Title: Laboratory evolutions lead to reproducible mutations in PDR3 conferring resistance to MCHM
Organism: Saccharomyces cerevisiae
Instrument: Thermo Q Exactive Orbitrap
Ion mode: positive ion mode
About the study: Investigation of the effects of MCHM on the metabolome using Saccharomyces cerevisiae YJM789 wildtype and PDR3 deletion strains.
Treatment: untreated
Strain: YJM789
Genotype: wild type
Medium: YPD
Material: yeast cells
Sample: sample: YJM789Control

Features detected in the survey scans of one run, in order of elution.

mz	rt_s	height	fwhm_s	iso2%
199.996	232	1.4e5	16	-
120.025	232	1.2e5	12	-
222.017	232	1.2e5	22	-
124.016	232	1.1e5	33	-
292.285	232	1.0e5	22	-
253.953	232	9.4e4	14	-
139.963	232	6.4e4	10	-
210.933	233	4.2e5	38	-
174.014	233	2.1e5	14	-
305.994	233	2.1e5	34	-
276.897	233	1.8e5	33	-
200.973	233	1.5e5	13	-
299.913	233	1.4e5	26	-
280.002	233	1.4e5	26	-
200.033	233	1.3e5	28	-
234.132	233	1.1e5	20	-
318.850	233	1.0e5	6	-
122.544	233	1.0e5	4	-
184.003	233	1.0e5	11	-
162.076	233	9.8e4	43	-
69.046	233	8.7e4	26	-
183.982	233	8.2e4	12	-
215.980	233	8.2e4	18	-
83.050	234	3.3e5	6	-
209.946	234	2.3e5	18	-
61.034	234	1.9e5	15	-
281.136	234	1.4e5	26	-
260.675	234	1.3e5	6	-
181.052	234	1.1e5	10	-
121.072	234	1.1e5	32	-
246.659	234	1.0e5	4	-
199.976	234	1.0e5	23	-
62.038	235	5.1e5	69	-
243.102	235	1.6e5	43	-
196.155	235	1.3e5	36	-
283.973	235	9.0e4	5	-
253.963	236	2.0e5	19	-
743.154	236	1.8e5	6	-
168.123	236	1.1e5	37	-
229.144	236	1.0e5	33	-
174.954	236	9.4e4	15	-
191.962	236	8.6e4	14	-
354.717	237	2.2e5	4	-
342.190	237	2.2e5	5	-
362.703	237	1.6e5	4	-
569.381	237	9.1e4	6	-
100.076	237	8.7e4	55	-
103.064	237	8.5e4	36	-
194.118	237	5.0e5	39	-
548.403	237	3.5e5	24	-
160.079	237	7.6e4	10	-
75.056	237	7.2e4	27	-
85.085	237	7.2e4	23	-
199.170	238	7.4e4	23	-
269.211	238	5.8e4	19	-
83.149	238	5.8e4	11	-
61.034	239	1.6e5	13	-
61.054	239	5.7e4	13	-
142.939	239	5.4e4	6	-
83.083	240	1.4e5	8	-
375.238	240	6.2e4	19	-
139.050	240	5.9e4	15	-
83.050	241	4.2e5	16	-
247.154	241	7.0e4	14	-
169.123	241	5.6e4	14	-
97.077	241	2.9e5	34	-
239.164	241	5.4e4	6	-
565.567	241	5.3e4	9	-
84.058	242	1.6e6	45	-
183.965	242	5.7e4	6	-
200.201	242	5.0e4	12	-
61.049	243	2.1e5	35	-
403.233	243	8.2e4	26	-
292.175	243	6.0e4	11	-
374.217	243	5.0e4	9	-
258.170	243	5.0e4	6	-
267.160	243	4.9e4	8	-
155.118	243	4.4e4	6	-
83.052	244	1.4e5	13	-
271.227	244	8.4e4	20	-
392.288	244	7.4e4	22	-
127.076	244	4.2e4	13	-
83.071	245	4.0e5	6	-
279.159	245	1.1e5	34	-
171.077	245	6.8e4	19	-
537.536	245	6.5e4	30	-
133.106	245	5.8e4	5	-
83.063	245	1.1e6	10	-
145.097	245	6.0e4	7	-
446.254	246	5.8e4	14	-
133.086	246	5.1e4	6	-
115.095	248	5.9e4	18	-
369.352	249	2.1e5	11	-
83.039	249	1.6e5	4	-
195.138	249	8.0e4	11	-
454.265	249	4.7e4	4	-
83.064	249	8.3e5	12	-
373.186	249	3.2e5	10	-
275.258	249	1.9e5	26	-
303.144	249	1.5e5	10	-
332.194	249	1.1e5	43	-
345.154	249	8.3e4	10	-
113.060	249	8.0e4	46	-
237.149	249	7.0e4	10	-
295.152	249	6.9e4	30	-
227.164	249	6.1e4	16	-
408.223	249	5.3e4	7	-
247.177	250	7.7e4	11	-
165.091	250	5.0e4	7	-
191.164	251	7.5e4	18	-
83.067	252	1.3e5	14	-
285.133	252	1.2e5	10	-
305.137	252	8.5e4	22	-
303.290	252	7.8e4	20	-
338.218	252	5.9e4	31	-
300.290	252	5.7e4	10	-
252.189	252	5.5e4	9	-
149.024	253	1.2e5	68	-
227.128	253	7.7e4	22	-
89.060	253	4.7e4	11	-
83.065	253	3.2e5	17	-
245.136	253	1.2e5	31	-
195.102	253	7.8e4	20	-
72.045	253	7.3e4	51	-
136.076	253	6.1e4	6	-
318.280	253	6.0e4	6	-
229.166	254	3.3e5	18	-
195.161	254	2.5e5	30	-
89.071	254	1.3e5	22	-
409.184	254	8.4e4	22	-
349.184	254	7.2e4	6	-
98.097	254	6.4e4	17	-
261.110	254	6.3e4	11	-
330.316	254	6.1e4	15	-
453.398	254	6.0e4	10	-
183.124	254	5.4e4	7	-
443.334	254	5.4e4	7	-
289.237	254	5.0e4	10	-
114.074	255	1.2e5	15	-
269.175	255	7.1e4	15	-
139.112	255	5.9e4	18	-
57.071	255	5.7e4	17	-
89.080	256	6.5e4	26	-
204.123	257	6.7e5	24	-
140.068	257	6.0e5	24	-
265.112	257	3.7e5	20	-
162.113	257	1.4e5	20	-
193.145	257	1.1e5	34	-
158.041	257	9.5e4	22	-
258.110	257	9.4e4	16	-
131.101	257	8.6e4	22	-
221.186	257	8.0e4	12	-
155.082	257	7.7e4	27	-
157.097	257	7.3e4	34	-
132.003	257	6.8e4	13	-
453.210	257	6.5e4	10	-
389.251	257	5.8e4	6	-
315.179	257	5.5e4	3	-
540.447	257	5.5e4	8	-
127.112	257	5.3e4	9	-
104.071	257	7.7e4	38	-
506.296	257	5.6e4	7	-
347.243	258	9.2e4	59	-
211.133	258	7.6e4	34	-
197.118	258	7.2e4	31	-
421.262	258	5.8e4	7	-
121.102	258	5.6e4	14	-
122.082	258	5.4e4	5	-
224.186	259	6.2e4	22	-
164.107	259	5.1e4	8	-
397.220	260	6.2e4	5	-
106.014	261	8.9e4	31	-
189.053	261	7.5e4	20	-
117.111	261	5.9e4	11	-
153.139	261	8.3e4	18	-
138.055	261	7.1e4	30	-
279.093	261	6.7e4	36	-
147.077	262	9.1e4	50	-
89.071	262	8.6e4	8	-
143.082	263	7.8e4	23	-
133.106	263	7.2e4	14	-
358.223	263	5.3e4	8	-
445.293	264	7.5e4	25	-
274.873	264	6.7e4	7	-
136.087	264	6.6e4	5	-
195.088	264	6.6e4	25	-
122.072	264	6.4e4	19	-
386.296	264	6.3e4	7	-
67.030	264	6.3e4	8	-
429.298	264	4.9e4	10	-
84.058	265	4.0e5	16	-
133.060	265	2.0e5	39	-
155.093	265	7.5e4	16	-
382.244	265	6.0e4	22	-
369.226	265	6.5e4	27	-
119.061	265	6.4e4	10	-
223.118	265	4.8e4	6	-
398.239	266	6.4e4	8	-
125.071	266	5.9e4	30	-
322.186	267	6.2e4	6	-
